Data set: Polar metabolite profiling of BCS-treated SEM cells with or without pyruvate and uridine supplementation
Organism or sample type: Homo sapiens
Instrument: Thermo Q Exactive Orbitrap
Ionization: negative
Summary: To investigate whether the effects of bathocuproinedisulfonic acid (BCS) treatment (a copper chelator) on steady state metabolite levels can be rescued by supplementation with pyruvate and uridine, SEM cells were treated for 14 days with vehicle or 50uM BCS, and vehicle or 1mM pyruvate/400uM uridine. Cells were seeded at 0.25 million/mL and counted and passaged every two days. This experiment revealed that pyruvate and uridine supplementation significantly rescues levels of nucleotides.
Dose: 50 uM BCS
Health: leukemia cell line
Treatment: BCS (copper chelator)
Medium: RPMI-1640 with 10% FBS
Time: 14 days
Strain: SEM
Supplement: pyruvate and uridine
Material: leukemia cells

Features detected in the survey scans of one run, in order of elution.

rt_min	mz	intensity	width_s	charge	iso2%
2.24	322.073	2.2e5	7	1	-
2.24	159.103	1.5e5	19	-	-
2.24	169.098	9.5e4	19	-	-
2.24	145.123	8.2e4	12	-	-
2.24	201.150	6.8e4	9	-	-
2.24	261.491	6.8e4	7	-	-
2.24	126.905	6.6e4	16	-	-
2.24	268.073	6.0e4	6	-	-
2.26	312.055	5.4e5	8	1	7
2.26	413.064	4.0e5	7	1	-
2.26	341.282	5.6e4	7	-	-
2.26	268.064	2.2e5	6	1	-
2.26	265.029	1.9e5	7	-	-
2.26	536.043	1.5e5	4	1	-
2.26	681.047	1.4e5	4	1	17
2.26	170.028	9.2e4	10	-	-
2.26	213.113	8.0e4	16	-	-
2.26	197.082	7.9e4	21	-	-
2.26	141.056	6.1e4	30	-	-
2.29	561.970	2.8e5	7	1	16
2.29	318.985	2.7e5	6	1	-
2.29	141.982	2.4e5	6	-	-
2.29	145.087	1.9e5	10	-	-
2.29	185.028	1.9e5	7	-	-
2.29	207.012	1.8e5	9	-	-
2.29	127.076	1.5e5	21	-	-
2.29	547.953	1.4e5	4	-	-
2.29	514.284	1.4e5	6	1	-
2.29	175.098	9.4e4	6	-	-
2.29	96.977	8.7e4	51	-	-
2.29	330.011	6.7e4	4	-	-
2.29	253.217	6.1e4	15	-	-
2.29	285.995	5.9e4	7	-	-
2.29	262.974	5.4e4	4	-	-
2.31	468.953	1.9e5	5	1	-
2.31	449.048	1.8e5	6	1	-
2.31	171.103	9.6e5	16	1	-
2.31	163.077	2.4e5	7	-	-
2.31	150.020	2.1e5	7	-	-
2.31	148.988	2.0e5	16	-	-
2.31	112.986	1.6e5	16	-	-
2.31	111.045	1.5e5	9	-	-
2.31	425.081	1.4e5	4	-	-
2.31	187.134	1.2e5	12	-	-
2.31	381.092	1.1e5	6	-	-
2.31	215.092	1.0e5	10	-	-
2.31	285.126	9.3e4	5	-	-
2.31	274.001	7.5e4	7	-	-
2.31	281.161	7.1e4	4	-	-
2.31	181.087	6.1e4	16	-	-
2.31	513.994	6.0e4	6	-	-
2.33	276.011	6.2e5	5	2	-
2.33	277.029	5.7e5	6	1	-
2.33	279.992	4.2e5	6	1	-
2.33	241.085	1.2e5	4	-	-
2.33	270.044	1.1e5	4	-	-
2.33	423.965	1.0e5	6	-	-
2.34	192.013	1.3e6	6	-	-
2.34	214.145	1.2e6	4	-	-
2.34	126.996	9.4e5	6	-	-
2.34	197.012	6.6e5	6	-	-
2.34	157.087	5.0e5	13	-	-
2.34	183.103	4.8e5	6	-	-
2.34	177.031	3.8e5	9	-	-
2.34	206.004	3.8e5	6	-	-
2.34	443.038	3.1e5	4	1	23
2.34	277.010	2.9e5	5	2	-
2.34	560.993	2.8e5	3	-	-
2.34	398.230	2.8e5	4	1	-
2.34	256.155	2.5e5	4	-	-
2.34	254.698	2.1e5	5	3	-
2.34	168.013	2.1e5	61	-	-
2.34	258.171	1.9e5	6	-	-
2.34	515.981	1.9e5	3	-	-
2.34	199.098	1.7e5	21	-	-
2.34	302.991	1.6e5	4	-	-
2.34	237.134	1.5e5	5	-	-
2.34	219.023	1.5e5	4	-	-
2.34	526.165	1.3e5	3	-	-
2.34	232.024	1.3e5	4	-	-
2.34	480.975	1.3e5	4	-	-
2.34	545.973	1.3e5	6	1	-
2.34	529.997	1.3e5	4	-	-
2.34	178.928	1.2e5	7	-	-
2.34	176.035	1.2e5	7	-	-
2.34	553.029	1.2e5	3	-	-
2.34	257.159	9.0e4	4	-	-
2.34	336.996	8.9e4	6	-	-
2.34	547.077	8.2e4	6	-	-
2.34	425.962	7.7e4	4	-	-
2.34	99.045	7.7e4	39	-	-
2.34	399.048	7.7e4	4	-	-
2.34	125.097	7.6e4	6	-	-
2.34	201.077	7.6e4	10	-	-
2.34	227.092	7.0e4	6	-	-
2.34	110.991	7.0e4	12	-	-
2.34	241.108	6.8e4	6	-	-
2.34	315.182	6.0e4	3	-	-
2.34	667.029	5.7e4	4	-	-
2.34	244.155	5.5e4	6	-	-
2.34	308.058	5.4e4	4	-	-
2.36	237.052	1.1e6	3	1	-
2.36	461.041	6.5e5	6	1	-
2.36	490.881	4.9e5	3	1	22
2.36	306.985	4.1e5	3	1	-
2.36	257.981	3.5e5	3	-	-
2.36	333.014	3.0e5	3	-	-
2.36	646.988	2.3e5	4	1	-
2.36	518.051	1.9e5	3	-	-
2.36	350.975	1.9e5	3	-	-
2.36	421.017	1.7e5	5	-	-
2.36	241.144	1.5e5	6	-	-
2.36	242.013	1.2e5	3	-	-
2.36	483.023	9.5e4	15	1	-
2.36	364.991	9.0e4	4	-	-
2.36	515.680	7.8e4	3	2	-
2.36	475.110	7.1e4	3	-	-
2.36	522.237	6.6e4	5	2	-
2.36	165.067	1.2e6	6	-	-
2.36	121.041	1.1e6	6	-	-
2.36	519.069	8.0e5	6	1	8
2.36	260.029	5.4e5	6	2	-
2.36	173.118	4.2e5	7	-	-
2.36	178.983	3.4e5	13	-	-
2.36	185.082	2.2e5	48	-	-
2.36	169.087	2.1e5	35	-	-
2.36	187.098	1.8e5	22	-	-
2.36	184.961	1.7e5	7	-	-
2.36	131.071	1.6e5	12	-	-
2.36	429.022	1.2e5	6	1	-
2.36	577.123	1.2e5	5	1	-
2.36	435.033	9.8e4	6	1	-
2.36	178.981	8.7e4	9	-	-
2.36	464.302	8.6e4	4	-	-
2.36	385.034	7.4e4	6	-	-
2.36	339.157	7.4e4	6	-	-
2.36	312.996	7.0e4	14	-	-
2.36	346.981	7.0e4	6	-	-
2.36	426.937	6.5e4	11	-	-
2.36	501.664	6.3e4	4	-	-
2.36	112.040	5.6e4	9	-	-
2.38	536.095	1.4e5	7	1	-
2.38	541.050	8.5e4	6	1	-
2.39	93.034	2.6e5	45	-	-
2.39	146.025	1.2e5	18	-	-
2.39	243.160	1.0e5	6	-	-
2.39	125.061	7.5e4	27	-	-
2.39	348.978	7.0e4	7	2	-
2.39	166.015	5.4e4	14	-	-
2.41	71.014	9.6e4	59	-	-
2.41	198.954	6.8e4	24	-	-
2.41	111.020	5.6e4	12	-	-
2.41	227.165	5.6e4	8	-	-
2.44	199.007	1.4e5	14	-	-
2.44	178.926	9.9e4	9	-	-
2.44	187.061	9.8e4	38	-	-
2.46	151.001	7.2e4	8	-	-
2.46	806.595	6.4e4	9	-	-
2.46	728.562	6.1e4	6	-	-
2.49	87.045	4.1e5	148	-	-
2.49	137.024	1.5e5	18	-	-
2.49	172.991	1.5e5	9	-	-
2.49	122.025	1.3e5	78	-	-
2.49	118.041	1.1e5	63	-	-
2.49	129.031	1.0e5	74	-	-
2.49	171.997	9.8e4	6	-	-
2.49	172.142	8.5e4	17	-	-
2.49	100.986	7.0e4	11	-	-
2.51	394.965	3.9e5	3	1	-
2.51	257.981	7.6e4	5	-	-
2.51	366.351	6.2e4	5	-	-
2.51	281.248	5.4e5	3	1	-
2.51	371.066	1.9e5	77	-	-
2.51	279.233	1.3e5	3	-	-
2.51	145.051	1.1e5	43	-	-
2.51	778.580	7.4e4	18	-	-
2.51	180.999	6.5e4	6	-	-
2.51	168.082	6.4e4	6	-	-
2.51	396.947	5.9e4	9	-	-
2.54	151.040	4.5e5	48	-	-
2.54	93.019	9.8e4	46	-	-
2.56	381.981	2.9e5	15	-	-
2.56	178.979	8.4e4	6	-	-
2.56	114.020	7.6e4	47	-	-
2.56	171.012	6.2e4	12	-	-
2.56	86.025	5.6e4	15	-	-
2.59	148.946	1.3e5	15	-	-
2.59	179.059	1.1e5	11	-	-
2.59	135.971	9.5e4	23	-	-
2.59	157.051	8.2e4	9	-	-
2.59	133.087	8.0e4	43	-	-
2.59	123.045	6.9e4	14	-	-
2.59	154.088	6.3e4	6	-	-
2.59	116.035	6.2e4	14	-	-
2.59	169.123	5.7e4	6	-	-
2.61	178.984	4.8e5	20	-	-
2.61	143.071	2.7e5	91	-	-
2.61	178.928	2.0e5	15	-	-
2.61	182.987	1.3e5	14	-	-
2.61	136.017	1.0e5	12	-	-
